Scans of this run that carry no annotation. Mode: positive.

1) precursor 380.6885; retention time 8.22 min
Ion m/z = 60.0748 62.9224 64.9206 67.0474 69.0629 70.0583 71.0416 71.0779 73.0205 77.0305 79.0454 81.0613 83.0770 85.0922 87.0351 88.0662 89.0504 91.0450 93.0598 95.0757 97.0908 107.0741 109.0897 121.0883 133.0736 283.2347 311.2638 327.0448
RA = 16.5 44.6 25.7 33.5 45.6 25.3 19.5 43.9 24.2 26.4 15.8 39.6 28.5 20.1 21.0 12.0 100.0 21.5 15.5 34.0 23.0 14.8 29.7 12.5 17.4 28.8 21.5 18.1

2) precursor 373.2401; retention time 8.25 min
Ion m/z = 60.0440 60.0807 62.9284 64.9261 67.0534 69.0694 70.0653 71.0488 71.0848 73.0274 77.0380 79.0536 81.0686 83.0848 85.1009 87.0434 88.0745 89.0591 91.0530 93.0690 95.0844 105.0687 109.1001 121.0994 133.0859 283.2617 309.2770 311.2935
RA = 20.1 16.6 51.5 23.1 35.7 42.4 25.2 23.1 47.0 20.2 20.9 18.2 43.2 25.8 24.6 22.0 20.9 100.0 20.0 19.9 32.9 13.1 21.5 13.9 24.3 32.8 19.4 23.0

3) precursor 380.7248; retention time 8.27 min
Ion m/z = 60.0446 60.0802 62.9283 64.9264 67.0539 69.0691 70.0646 71.0483 71.0852 73.0279 77.0380 79.0533 81.0688 83.0848 85.1009 87.0433 88.0751 89.0590 91.0535 93.0689 95.0848 97.1003 105.0682 107.0841 109.0997 133.0862 283.2617 311.2930
RA = 20.3 20.9 52.2 20.6 43.6 30.5 30.6 23.4 56.7 24.0 23.1 23.4 31.8 33.2 20.3 18.2 18.5 100.0 20.7 17.3 34.9 19.6 15.5 16.5 24.6 24.9 27.2 31.1

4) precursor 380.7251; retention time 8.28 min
Ion m/z = 60.0446 60.0803 62.9283 64.9263 67.0533 69.0693 70.0652 71.0486 71.0849 73.0279 77.0379 79.0530 81.0695 83.0844 85.1007 87.0430 88.0748 89.0590 91.0535 93.0691 95.0847 97.1000 109.1003 121.0996 133.0856 283.2615 311.2929 327.0758
RA = 18.4 16.1 59.0 19.5 39.0 45.0 29.8 21.0 52.9 20.7 33.1 22.1 27.6 28.5 22.9 27.8 17.2 100.0 24.1 17.7 38.0 16.1 26.7 20.5 21.0 25.5 29.5 15.1

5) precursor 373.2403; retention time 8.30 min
Ion m/z = 60.0438 60.0804 62.9282 64.9265 67.0535 69.0693 70.0647 71.0486 71.0851 73.0280 77.0377 79.0537 81.0691 83.0850 85.1008 87.0434 89.0589 91.0532 93.0689 95.0846 97.0640 97.1000 109.1007 121.0997 133.0844 283.2619 309.2781 311.2926
RA = 16.1 19.7 50.3 19.0 54.4 37.3 28.8 27.5 41.6 21.8 24.0 23.4 33.5 29.3 23.4 28.0 100.0 22.7 18.4 48.8 15.4 21.6 17.9 20.1 17.5 34.2 15.4 26.7

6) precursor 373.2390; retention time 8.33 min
Ion m/z = 60.0455 60.0801 62.9282 64.9266 67.0537 69.0694 70.0647 71.0487 71.0848 73.0275 77.0380 79.0532 81.0694 83.0847 85.1002 87.0433 88.0751 89.0591 91.0537 93.0680 95.0846 97.1002 107.0845 109.1001 133.0858 283.2628 311.2926 327.0749
RA = 17.2 17.9 51.7 19.9 40.4 36.5 29.0 24.8 57.1 24.2 24.0 26.6 41.7 29.1 21.6 28.2 16.4 100.0 32.2 18.3 43.3 16.6 21.1 19.1 26.4 28.3 25.3 15.4

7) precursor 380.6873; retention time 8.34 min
Ion m/z = 60.0383 62.9220 64.9203 67.0469 69.0624 70.0571 71.0419 71.0780 73.0209 77.0304 79.0457 81.0612 83.0767 85.0921 87.0342 88.0660 89.0503 91.0448 93.0591 95.0757 97.0908 105.0585 109.0893 123.0678 133.0729 283.2344 309.2463 311.2621
RA = 17.6 62.4 26.9 45.8 39.6 24.8 32.8 51.5 26.3 26.7 24.7 47.5 29.3 29.1 26.1 19.3 100.0 31.7 18.4 49.4 21.4 17.6 32.3 16.6 24.7 32.2 18.6 27.3

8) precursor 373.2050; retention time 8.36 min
Ion m/z = 60.0387 62.9227 64.9206 67.0471 69.0630 70.0581 71.0418 71.0782 73.0207 77.0308 79.0460 81.0617 83.0772 85.0923 87.0348 88.0668 89.0506 91.0452 93.0598 95.0760 97.0907 107.0743 109.0900 121.0891 133.0728 283.2357 309.2486 311.2636
RA = 20.8 58.0 22.4 47.6 56.1 28.0 29.3 54.1 22.5 28.4 22.3 33.2 31.8 21.2 28.9 20.6 100.0 25.6 27.1 40.6 18.7 14.9 31.4 16.0 24.0 25.8 14.7 35.0

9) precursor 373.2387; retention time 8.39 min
Ion m/z = 60.0437 60.0804 62.9284 64.9264 67.0534 69.0692 70.0647 71.0486 71.0850 73.0279 77.0379 79.0538 81.0689 83.0848 85.1004 87.0431 88.0753 89.0590 91.0542 93.0683 95.0845 97.1003 107.0840 109.1007 133.0859 283.2616 309.2777 311.2934
RA = 15.7 17.9 60.0 18.1 42.3 44.5 32.1 29.2 50.1 26.9 23.2 19.6 41.2 30.6 24.2 27.9 19.6 100.0 25.8 18.8 40.6 14.1 14.8 24.0 23.2 35.6 14.9 27.9

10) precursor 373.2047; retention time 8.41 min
Ion m/z = 62.9225 64.9206 67.0472 69.0630 70.0587 71.0421 71.0787 73.0210 77.0309 79.0462 81.0615 83.0770 85.0921 87.0347 89.0507 91.0446 93.0600 95.0754 97.0553 97.0913 109.0899 119.0735 123.0681 133.0721 184.0539 283.2345 309.2480 311.2651
RA = 56.2 24.2 51.5 46.9 29.5 27.1 55.3 21.6 27.5 23.9 43.9 33.7 19.7 34.4 100.0 22.9 16.0 45.9 15.1 24.2 32.6 15.9 15.1 16.5 15.6 34.4 16.2 22.7

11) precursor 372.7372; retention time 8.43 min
Ion m/z = 60.0444 62.9286 64.9266 67.0536 69.0695 70.0649 71.0479 71.0848 73.0274 77.0383 79.0534 81.0691 83.0845 85.1003 87.0432 89.0590 91.0535 93.0688 95.0846 97.1002 101.0594 107.0844 109.1000 123.0792 133.0847 184.0714 283.2613 311.2929
RA = 14.2 48.9 16.6 45.4 38.1 26.7 21.7 50.1 18.2 32.5 27.1 47.1 35.2 25.7 24.0 100.0 25.9 22.5 41.8 14.8 15.4 22.4 34.5 15.0 18.4 14.2 39.7 31.2

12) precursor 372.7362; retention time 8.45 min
Ion m/z = 62.9284 64.9265 67.0536 69.0691 70.0643 71.0484 71.0850 73.0276 77.0382 79.0536 81.0688 83.0847 85.1006 87.0433 89.0589 91.0535 93.0691 95.0846 97.0642 101.0596 107.0844 109.0998 123.0796 133.0858 184.0726 283.2618 309.2773 311.2928
RA = 55.7 25.3 56.0 50.4 26.7 28.5 59.2 17.1 32.0 21.1 47.9 39.9 25.8 29.3 100.0 26.5 25.6 52.0 18.5 16.9 19.7 32.0 21.4 27.3 17.2 35.3 19.6 30.2

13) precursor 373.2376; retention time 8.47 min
Ion m/z = 60.0445 62.9286 64.9265 67.0535 69.0692 70.0651 71.0486 71.0850 73.0282 77.0378 79.0540 81.0695 83.0848 85.1002 87.0433 88.0746 89.0591 91.0532 93.0690 95.0850 97.1003 105.0686 107.0839 109.1005 133.0857 283.2608 309.2762 311.2926
RA = 21.3 60.4 27.3 51.5 50.3 28.8 27.6 82.4 27.5 26.2 26.0 49.9 34.3 31.2 29.5 19.2 100.0 28.1 24.8 55.2 24.3 17.9 18.0 32.2 23.9 40.0 18.3 31.3

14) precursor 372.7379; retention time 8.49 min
Ion m/z = 60.0447 60.0801 62.9285 64.9263 67.0535 69.0691 70.0642 71.0486 71.0854 73.0280 77.0376 79.0537 81.0691 83.0850 85.1004 87.0434 89.0590 91.0535 93.0688 95.0852 97.1007 105.0681 109.0999 123.0802 123.1160 133.0840 283.2618 311.2928
RA = 13.8 13.7 56.0 20.7 39.8 37.7 29.3 23.2 45.5 20.3 22.8 22.8 33.2 36.1 16.5 26.2 100.0 25.3 21.2 47.2 18.4 14.1 22.9 14.9 15.1 19.1 34.8 32.0

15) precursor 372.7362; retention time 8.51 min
Ion m/z = 62.9283 64.9265 67.0534 69.0695 70.0651 71.0487 71.0851 73.0278 77.0381 79.0535 81.0691 83.0851 85.1003 87.0430 88.0748 89.0590 91.0535 93.0692 95.0848 97.1009 105.0684 107.0842 109.1002 133.0855 184.0715 283.2616 309.2768 311.2916
RA = 47.4 21.2 34.7 38.2 23.4 23.4 42.5 18.7 19.0 19.5 39.2 31.4 18.9 24.8 16.8 100.0 25.1 13.0 35.6 14.7 15.7 12.5 25.7 26.0 13.5 30.4 14.7 31.8

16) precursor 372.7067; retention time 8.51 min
Ion m/z = 62.9230 64.9207 67.0478 69.0634 70.0588 71.0428 71.0789 72.0758 73.0213 77.0317 79.0464 81.0623 83.0779 85.0933 87.0364 88.0677 89.0512 91.0458 93.0617 95.0766 97.0917 109.0907 123.0690 133.0727 149.0083 283.2375 309.2507 311.2668
RA = 52.3 21.2 34.2 46.3 21.2 20.5 43.3 10.4 18.9 14.8 19.3 36.6 27.8 20.2 19.6 12.2 100.0 26.3 16.3 34.0 20.0 24.4 11.7 16.8 11.4 35.4 13.4 26.8

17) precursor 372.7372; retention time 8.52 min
Ion m/z = 60.0437 62.9283 64.9265 67.0537 69.0690 70.0644 71.0486 71.0847 73.0281 77.0376 79.0538 81.0690 83.0851 85.1004 87.0437 88.0747 89.0591 91.0538 93.0689 95.0841 97.1003 107.0842 109.1001 123.0797 133.0861 283.2612 309.2777 311.2931
RA = 16.8 48.3 25.6 39.1 33.3 33.6 29.1 49.0 22.0 17.9 17.3 37.9 29.9 22.6 25.3 16.0 100.0 21.1 22.1 36.5 18.7 16.8 24.9 15.7 21.1 32.9 16.1 31.7

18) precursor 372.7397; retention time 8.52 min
Ion m/z = 62.9284 64.9262 67.0538 69.0690 70.0648 71.0490 71.0849 73.0275 77.0377 79.0538 81.0694 83.0846 85.1001 87.0434 88.0752 89.0592 91.0537 93.0688 95.0846 97.1004 107.0851 109.0994 121.1007 133.0846 149.0210 283.2618 309.2769 311.2927
RA = 47.9 20.8 36.1 32.6 21.3 21.1 44.2 23.7 21.2 21.9 35.3 29.6 21.1 19.8 14.3 100.0 24.6 13.8 37.9 16.1 12.5 25.1 18.2 21.6 14.6 29.8 13.3 28.8

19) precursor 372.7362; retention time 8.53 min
Ion m/z = 60.0435 60.0801 62.9283 64.9260 67.0531 69.0692 70.0646 71.0483 71.0848 73.0281 77.0378 79.0536 81.0696 83.0849 85.1002 87.0434 89.0589 91.0536 93.0693 95.0844 97.1007 109.0998 121.0999 123.0794 133.0857 149.0217 283.2622 311.2931
RA = 15.7 15.3 56.0 19.5 43.9 39.5 28.7 16.4 60.9 25.2 30.3 22.9 43.3 21.0 27.2 21.0 100.0 22.1 19.7 39.5 16.0 23.3 15.9 15.4 23.9 26.3 33.3 30.0

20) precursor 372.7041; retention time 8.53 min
Ion m/z = 60.0391 60.0742 62.9225 64.9200 67.0471 69.0631 70.0578 71.0419 71.0780 73.0204 77.0306 79.0458 81.0610 83.0767 85.0928 87.0349 89.0505 91.0448 93.0594 95.0756 97.0918 109.0894 121.0879 133.0730 149.0075 283.2344 309.2468 311.2630
RA = 16.5 16.8 63.0 24.1 58.6 39.2 32.2 29.5 69.0 17.5 39.1 23.8 45.3 31.5 28.4 26.8 100.0 24.4 20.8 51.3 15.8 26.9 15.6 27.2 32.0 41.7 20.8 41.1

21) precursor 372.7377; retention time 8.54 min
Ion m/z = 60.0442 62.9281 64.9262 67.0535 69.0692 70.0649 71.0489 71.0849 73.0278 77.0381 79.0532 81.0691 83.0845 85.1005 87.0435 89.0593 91.0535 93.0693 95.0845 97.1006 107.0841 109.0997 121.0993 133.0855 149.0217 283.2617 309.2773 311.2932
RA = 16.3 45.0 21.0 38.1 29.6 25.2 21.4 51.7 24.0 26.7 16.5 39.1 29.3 27.1 25.7 100.0 23.0 15.7 36.6 16.4 15.2 24.9 16.1 20.3 34.7 34.3 14.1 32.7

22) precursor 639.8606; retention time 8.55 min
Ion m/z = 62.9285 64.9265 67.0536 69.0694 70.0652 71.0484 71.0849 73.0277 77.0378 79.0541 81.0693 83.0844 85.1001 87.0428 88.0750 89.0589 91.0537 93.0692 95.0846 97.0998 109.1003 133.0857 149.0222 283.2616 311.2933 383.1389 439.1997 495.2622
RA = 43.4 22.2 38.5 45.6 24.0 21.0 47.8 23.8 18.2 20.4 30.1 34.8 26.0 28.1 14.5 100.0 23.8 17.0 39.3 19.2 23.4 25.8 35.5 37.7 33.1 24.6 37.1 37.8

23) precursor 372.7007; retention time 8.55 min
Ion m/z = 60.0379 62.9222 64.9208 67.0470 69.0632 70.0579 71.0418 71.0779 73.0210 77.0308 79.0461 81.0618 83.0768 85.0919 87.0347 88.0662 89.0505 91.0444 93.0604 95.0751 97.0907 105.0585 107.0743 109.0887 133.0727 149.0076 283.2340 311.2630
RA = 20.0 45.7 18.8 41.6 39.1 27.8 21.7 62.4 23.0 22.0 23.8 44.6 29.1 18.9 22.5 16.9 100.0 23.9 18.8 35.3 15.9 14.8 16.4 22.4 24.5 45.3 32.1 30.0

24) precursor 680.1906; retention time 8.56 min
Ion m/z = 60.0447 62.9284 64.9263 67.0535 69.0692 70.0650 71.0485 71.0848 73.0275 77.0382 79.0539 81.0692 83.0847 85.1002 87.0434 89.0589 91.0534 93.0687 95.0846 107.0844 109.1004 133.0841 149.0226 283.2615 311.2928 383.1393 439.2003 495.2624
RA = 15.6 54.3 21.2 41.5 40.8 32.1 27.4 48.8 20.3 26.3 18.1 38.5 34.3 26.9 24.6 100.0 25.1 16.4 43.8 17.2 25.9 14.9 43.3 36.5 30.2 19.9 39.6 39.8

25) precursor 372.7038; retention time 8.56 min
Ion m/z = 60.0746 62.9224 64.9209 67.0469 69.0629 70.0588 71.0423 71.0784 73.0212 77.0310 79.0455 81.0621 83.0773 85.0925 87.0354 88.0672 89.0511 91.0454 95.0763 97.0925 105.0595 109.0896 121.0885 133.0741 149.0088 283.2368 309.2493 311.2648
RA = 15.0 51.3 20.8 33.4 41.4 24.0 24.5 62.5 22.3 19.7 15.6 33.1 31.6 27.7 26.3 17.2 100.0 25.9 44.9 18.3 15.8 24.7 16.9 24.6 55.9 34.2 15.3 27.6

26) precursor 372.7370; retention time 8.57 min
Ion m/z = 60.0801 62.9285 64.9261 65.0378 67.0536 69.0693 70.0646 71.0488 71.0853 73.0283 77.0379 79.0531 81.0687 83.0847 85.1003 87.0429 88.0752 89.0590 91.0530 93.0688 95.0846 97.1002 107.0847 109.1003 133.0856 149.0216 283.2617 311.2927
RA = 17.7 40.4 20.1 15.8 32.0 38.5 20.2 23.5 54.0 19.6 26.8 18.5 33.6 31.2 23.0 29.9 16.1 100.0 24.2 14.6 31.3 12.5 16.3 22.1 19.0 60.0 26.8 30.9

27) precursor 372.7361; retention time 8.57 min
Ion m/z = 60.0802 62.9284 64.9262 67.0539 69.0692 70.0655 71.0481 71.0851 73.0275 77.0375 79.0528 81.0690 83.0845 85.1001 87.0434 89.0588 91.0532 93.0685 95.0844 97.0637 107.0846 109.0998 123.0789 133.0856 149.0222 283.2621 309.2783 311.2920
RA = 19.9 54.7 25.4 37.2 49.0 24.4 27.0 63.6 24.5 20.4 16.3 42.5 29.2 22.4 29.9 100.0 25.4 16.7 37.5 14.2 15.9 23.2 16.2 27.3 60.5 36.0 17.5 33.7

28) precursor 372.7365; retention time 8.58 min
Ion m/z = 60.0802 62.9284 64.9261 65.0374 67.0536 69.0691 70.0648 71.0481 71.0849 73.0271 77.0381 79.0541 81.0688 83.0848 85.1004 87.0433 89.0591 91.0535 93.0687 95.0849 97.0999 105.0688 109.1002 133.0859 149.0217 283.2619 309.2766 311.2927
RA = 26.3 45.9 18.0 17.1 32.1 29.7 23.3 17.4 49.1 14.3 22.4 18.6 25.0 27.1 18.4 21.8 100.0 21.7 17.1 30.1 12.6 12.6 22.3 17.2 50.3 31.5 13.6 26.2

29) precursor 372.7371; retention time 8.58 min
Ion m/z = 60.0804 62.9284 64.9263 67.0534 69.0696 70.0649 71.0486 71.0849 73.0278 77.0382 79.0537 81.0688 83.0845 85.1003 87.0430 89.0592 91.0538 93.0687 95.0845 97.1006 107.0846 109.1008 121.0994 133.0858 149.0224 283.2615 309.2767 311.2927
RA = 25.7 48.2 18.9 33.1 39.9 26.2 17.6 55.2 25.6 21.1 20.3 32.8 22.8 22.5 13.9 100.0 19.9 16.4 37.4 14.2 15.1 25.3 13.3 22.0 40.6 32.9 16.0 26.0

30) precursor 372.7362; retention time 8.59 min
Ion m/z = 60.0804 62.9283 64.9266 67.0535 69.0692 70.0644 71.0490 71.0849 73.0278 77.0380 79.0535 81.0688 83.0849 85.1005 87.0434 88.0751 89.0590 91.0535 93.0687 95.0848 97.1007 107.0842 109.0998 133.0868 149.0218 184.0721 283.2612 311.2922
RA = 33.1 43.8 16.4 37.5 36.2 22.7 21.7 50.1 18.9 19.4 16.7 31.4 19.7 23.9 21.4 12.2 100.0 22.1 16.9 29.8 15.6 12.9 24.2 14.3 29.4 12.4 33.1 29.0

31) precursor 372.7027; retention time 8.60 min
Ion m/z = 60.0385 60.0744 62.9222 64.9202 67.0467 69.0626 70.0582 71.0410 71.0779 73.0209 77.0300 81.0611 83.0769 85.0921 87.0351 88.0662 89.0506 91.0443 93.0599 95.0760 97.0908 109.0892 121.0872 133.0726 149.0076 283.2341 309.2488 311.2624
RA = 19.6 51.1 42.6 23.9 30.7 36.5 25.5 20.0 49.2 20.1 20.5 42.9 36.2 16.5 23.6 19.8 100.0 17.2 15.9 45.0 15.9 25.1 15.9 21.7 39.0 40.4 16.7 29.6

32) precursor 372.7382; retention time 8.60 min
Ion m/z = 60.0442 60.0805 62.9282 64.9262 65.0378 67.0534 69.0689 70.0645 71.0487 71.0849 73.0277 77.0377 79.0533 81.0691 83.0849 85.1007 87.0429 89.0592 91.0537 93.0692 95.0848 97.1001 107.0846 109.0997 133.0859 149.0219 283.2626 311.2930
RA = 15.8 56.4 52.1 20.6 16.0 36.8 39.9 24.0 19.0 53.0 24.4 26.6 21.9 40.9 23.3 31.9 23.0 100.0 26.4 21.7 40.6 17.4 19.1 21.5 25.0 32.2 34.7 29.9

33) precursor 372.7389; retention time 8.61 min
Ion m/z = 60.0444 60.0802 62.9284 64.9266 65.0379 67.0539 69.0692 70.0645 71.0485 71.0848 73.0279 77.0374 79.0528 81.0691 83.0846 85.1002 87.0437 89.0589 91.0539 93.0692 95.0844 97.1001 109.0997 133.0861 149.0218 283.2607 309.2772 311.2931
RA = 14.3 81.8 56.1 21.8 17.0 38.8 44.9 29.0 22.0 47.1 25.6 26.3 25.1 44.7 30.1 26.2 31.7 100.0 30.1 18.9 40.9 20.3 34.4 25.3 29.1 38.3 16.0 25.9

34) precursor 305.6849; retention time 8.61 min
Ion m/z = 60.0439 60.0802 62.9284 64.9266 65.0380 67.0532 69.0692 70.0648 71.0485 71.0851 73.0279 77.0378 79.0527 81.0688 83.0847 85.1003 87.0439 89.0590 91.0532 93.0693 95.0839 97.1004 105.0687 109.0997 123.0790 133.0849 149.0222 283.2614
RA = 15.6 70.2 53.1 18.5 15.7 26.6 39.3 27.9 16.2 54.3 23.5 26.0 18.9 32.4 30.9 24.8 23.3 100.0 26.6 18.1 34.2 14.7 13.1 26.4 16.5 19.4 18.7 38.3

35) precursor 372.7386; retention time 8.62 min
Ion m/z = 60.0438 60.0804 62.9285 64.9267 67.0536 69.0692 70.0644 71.0489 71.0848 73.0277 73.0639 77.0379 79.0531 81.0689 83.0843 85.1005 87.0430 88.0747 89.0593 91.0535 93.0686 95.0847 109.1000 133.0852 149.0220 283.2620 309.2760 311.2924
RA = 12.2 83.5 51.5 18.0 31.4 40.5 23.8 16.1 56.3 14.1 13.9 21.3 17.6 30.7 27.2 20.6 27.2 12.3 100.0 18.9 14.0 30.0 16.6 21.0 14.5 28.5 12.8 20.5

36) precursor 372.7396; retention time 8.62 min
Ion m/z = 60.0803 62.9282 64.9265 67.0531 69.0692 70.0648 71.0488 71.0849 73.0279 77.0379 79.0533 81.0691 83.0843 85.1004 87.0433 88.0742 89.0590 91.0539 93.0687 95.0845 97.1006 101.0594 109.1000 121.1003 133.0864 149.0217 283.2605 311.2924
RA = 100.0 44.4 20.6 29.4 44.6 22.4 24.0 59.0 18.1 20.5 19.8 36.8 25.1 23.0 25.1 13.0 88.6 22.8 22.3 34.4 15.1 12.8 18.2 12.4 18.0 12.2 27.1 21.7

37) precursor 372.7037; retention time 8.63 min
Ion m/z = 60.0391 60.0746 62.9226 64.9207 67.0475 69.0630 70.0584 71.0421 71.0786 73.0209 77.0307 79.0464 81.0619 83.0773 85.0928 87.0357 88.0667 89.0508 91.0455 93.0605 95.0760 97.0919 107.0744 109.0902 133.0732 149.0081 283.2354 311.2654
RA = 12.4 100.0 47.9 22.4 33.9 36.0 22.5 21.3 52.1 22.0 18.1 26.6 33.4 24.9 24.3 21.1 14.3 95.7 17.9 18.9 31.7 19.4 15.9 28.7 23.8 12.4 23.9 27.1

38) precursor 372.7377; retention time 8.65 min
Ion m/z = 60.0802 62.9283 64.9264 65.0374 67.0536 69.0688 70.0643 71.0478 71.0850 73.0275 77.0377 79.0533 81.0687 83.0849 85.1004 87.0435 89.0590 91.0536 93.0681 95.0845 97.1002 107.0838 109.1000 121.0988 133.0846 184.0723 283.2612 311.2916
RA = 100.0 44.2 20.0 10.9 29.3 28.0 25.4 12.8 40.0 17.1 16.9 12.8 25.2 22.3 16.4 21.6 72.7 22.4 11.0 27.1 11.0 10.8 14.9 9.9 18.4 10.6 22.8 22.3

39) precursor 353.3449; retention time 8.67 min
Ion m/z = 60.0802 62.9282 64.9265 67.0534 69.0693 70.0645 71.0492 71.0850 73.0275 77.0378 79.0535 80.0510 81.0694 83.0850 85.1003 87.0435 88.0745 89.0588 91.0542 93.0684 95.0843 101.0606 107.0844 109.0998 123.0791 133.0854 283.2615 311.2923
RA = 100.0 52.2 23.7 28.6 30.4 28.2 17.6 36.2 15.1 26.6 16.4 10.0 34.8 17.4 13.8 22.3 14.6 94.8 18.4 11.3 33.7 10.1 11.9 18.2 10.7 16.6 21.7 18.7

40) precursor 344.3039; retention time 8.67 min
Ion m/z = 60.0743 62.9219 64.9205 65.0314 67.0470 69.0621 70.0570 71.0416 71.0779 73.0207 77.0303 79.0464 81.0608 83.0764 85.0915 87.0346 88.0658 89.0503 91.0443 93.0591 95.0759 97.0904 107.0733 109.0887 133.0729 184.0533 283.2339 311.2623
RA = 100.0 51.6 23.8 13.4 35.8 34.5 24.9 15.9 38.6 20.2 23.9 18.9 35.0 21.8 19.8 21.3 11.8 92.4 22.8 18.9 26.8 12.6 12.6 20.0 24.2 12.1 18.6 20.7

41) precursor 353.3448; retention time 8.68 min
Ion m/z = 60.0804 62.9283 64.9266 65.0379 67.0537 69.0692 70.0648 71.0485 71.0849 73.0279 77.0378 79.0527 81.0692 83.0846 85.1003 87.0432 88.0752 89.0589 91.0538 93.0681 95.0847 109.1000 123.0803 133.0848 184.0717 283.2612 309.2780 311.2928
RA = 86.3 75.7 32.5 19.7 33.1 39.8 33.3 30.5 45.8 23.5 25.1 19.0 34.4 32.2 23.3 21.4 14.4 100.0 24.4 19.0 30.8 19.8 17.7 31.4 16.5 28.6 14.0 28.9

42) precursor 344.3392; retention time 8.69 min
Ion m/z = 60.0442 60.0801 62.9284 64.9263 65.0376 67.0536 69.0691 70.0651 71.0479 71.0846 73.0282 77.0378 79.0533 81.0694 83.0845 85.1001 87.0430 89.0591 91.0535 93.0681 95.0845 97.0998 105.0677 107.0831 109.0992 133.0864 283.2617 311.2922
RA = 11.7 92.3 60.9 26.7 13.9 30.7 36.3 29.6 22.7 43.9 24.2 26.7 22.1 32.4 20.1 22.5 35.7 100.0 22.8 19.8 37.1 13.6 14.5 12.4 21.9 19.4 28.4 23.4

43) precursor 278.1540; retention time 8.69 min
Ion m/z = 60.0802 62.9280 64.9262 67.0538 69.0696 70.0645 71.0481 71.0845 72.0812 73.0277 73.0643 77.0378 79.0532 81.0690 83.0847 85.1000 87.0438 88.0755 89.0591 91.0533 93.0691 95.0845 97.1004 105.0683 109.0998 121.1002 133.0867 184.0717
RA = 70.6 62.2 24.3 30.9 29.3 32.0 29.0 47.9 13.6 20.9 12.8 34.4 25.5 27.1 26.9 20.5 23.5 13.7 100.0 23.9 12.1 34.8 13.2 10.7 16.7 11.1 21.6 17.8

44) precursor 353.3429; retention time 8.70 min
Ion m/z = 60.0440 60.0804 62.9286 64.9261 65.0378 67.0537 69.0693 70.0643 71.0481 71.0850 73.0278 77.0380 79.0536 81.0687 83.0847 85.0998 87.0429 89.0589 91.0537 95.0852 105.0690 109.0999 121.0997 123.0810 133.0857 184.0731 283.2615 311.2911
RA = 16.8 74.0 63.8 28.1 15.2 34.2 34.2 29.2 30.5 46.3 28.5 34.0 19.4 30.1 24.9 19.1 23.1 100.0 29.5 23.8 15.9 19.0 13.3 13.8 23.0 23.2 27.5 21.0

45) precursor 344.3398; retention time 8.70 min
Ion m/z = 60.0804 62.9282 64.9266 67.0535 69.0693 70.0643 71.0487 71.0850 73.0278 77.0372 79.0533 81.0690 83.0848 85.1004 87.0433 88.0751 89.0589 91.0537 93.0688 95.0844 97.1001 107.0836 109.0999 121.1001 133.0860 184.0710 283.2609 311.2927
RA = 52.7 54.6 27.2 28.9 32.6 26.9 21.7 36.3 21.5 29.4 16.2 27.4 25.8 12.6 24.6 14.2 100.0 26.9 20.0 34.1 16.3 14.0 14.3 15.4 25.8 15.6 19.9 25.1

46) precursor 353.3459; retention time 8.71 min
Ion m/z = 60.0803 62.9282 64.9265 67.0533 69.0693 70.0650 71.0482 71.0850 73.0272 73.0640 77.0378 79.0538 81.0690 83.0848 85.1007 87.0434 89.0589 91.0535 93.0675 95.0840 97.1004 109.0996 121.0988 133.0851 133.0983 184.0718 283.2620 311.2922
RA = 50.6 51.4 24.3 30.2 17.4 23.4 15.6 51.5 16.0 11.1 26.0 19.7 21.2 18.5 17.5 20.1 100.0 16.5 12.3 19.2 11.3 23.3 11.3 21.9 11.0 17.6 19.8 17.1

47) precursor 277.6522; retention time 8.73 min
Ion m/z = 60.0435 60.0800 62.9284 64.9260 65.0376 67.0533 69.0690 70.0646 71.0487 71.0852 72.0809 73.0280 77.0376 79.0532 81.0691 83.0846 85.1006 87.0436 88.0752 89.0590 90.9757 91.0531 93.0687 95.0845 97.0639 107.0839 109.0996 133.0849
RA = 9.3 35.5 61.6 24.2 11.9 34.5 29.7 28.7 17.8 36.5 19.1 24.5 26.3 19.4 19.4 14.9 19.3 25.7 9.7 100.0 9.0 18.2 10.3 24.1 10.0 15.3 14.3 22.0

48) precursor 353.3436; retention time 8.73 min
Ion m/z = 60.0800 62.9284 64.9263 67.0534 69.0686 70.0644 71.0480 71.0850 72.0802 73.0276 77.0378 79.0531 81.0692 83.0848 85.1003 87.0429 88.0749 89.0590 91.0534 93.0682 95.0849 105.0690 109.0990 121.0990 133.0849 184.0723 283.2615 311.2932
RA = 28.3 64.4 25.8 20.5 27.4 27.1 16.9 36.8 12.8 18.7 25.5 15.6 23.2 21.2 13.7 19.2 12.5 100.0 20.9 12.6 19.6 11.1 18.2 10.6 22.2 10.8 18.8 11.6

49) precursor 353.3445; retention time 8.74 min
Ion m/z = 60.0803 62.9282 64.9261 67.0533 69.0692 70.0646 71.0484 71.0848 73.0280 77.0381 79.0528 80.0522 81.0686 83.0846 85.1003 87.0434 89.0592 90.9755 91.0528 93.0687 95.0842 105.0680 106.0644 109.0997 133.0858 184.0718 283.2631 311.2939
RA = 30.2 71.6 28.9 30.0 25.5 24.7 21.0 26.9 20.1 27.2 15.9 13.2 22.5 15.0 15.3 19.8 100.0 11.4 22.0 15.5 21.5 15.7 10.4 16.9 19.6 13.3 13.5 11.4

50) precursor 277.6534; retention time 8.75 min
Ion m/z = 60.0437 60.0802 62.9280 64.9264 67.0534 69.0688 70.0647 71.0477 71.0849 72.0810 73.0277 73.0638 77.0382 79.0539 80.0513 81.0683 83.0848 84.9587 85.1004 87.0432 89.0590 91.0534 93.0689 95.0845 97.1009 109.1005 133.0860 184.0723
RA = 14.3 37.4 81.6 29.1 24.4 31.0 28.2 20.5 20.7 11.6 18.0 12.8 43.7 25.3 12.9 28.5 11.8 13.4 14.3 25.3 100.0 29.8 16.8 26.7 14.8 15.3 23.1 17.6

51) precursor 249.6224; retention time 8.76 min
Ion m/z = 60.0802 62.9284 64.9260 65.0381 67.0540 68.0489 69.0691 70.0644 71.0483 71.0849 73.0274 73.0630 77.0377 79.0534 80.0507 81.0692 85.0266 85.1007 87.0436 89.0586 90.9755 91.0525 93.0688 95.0851 97.1008 109.0997 133.0860 184.0712
RA = 26.4 79.2 37.5 11.7 23.8 11.9 27.8 30.3 25.0 28.4 16.2 11.3 29.6 15.5 13.6 24.0 11.3 17.9 29.6 100.0 14.6 20.1 13.7 19.7 11.3 15.2 26.0 11.4

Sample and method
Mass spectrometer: 6540 Q-TOF LC/MS
Preparation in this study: Purified toxin standards analysed by reverse-phase LC-MS/MS on an Agilent 6540 Q-TOF.
Run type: standard
Material: azaspiracid AZA-1
Dataset: MetaboLights MTBLS599 - GNPS Marine toxins spectral database for dereplication purpose
Repository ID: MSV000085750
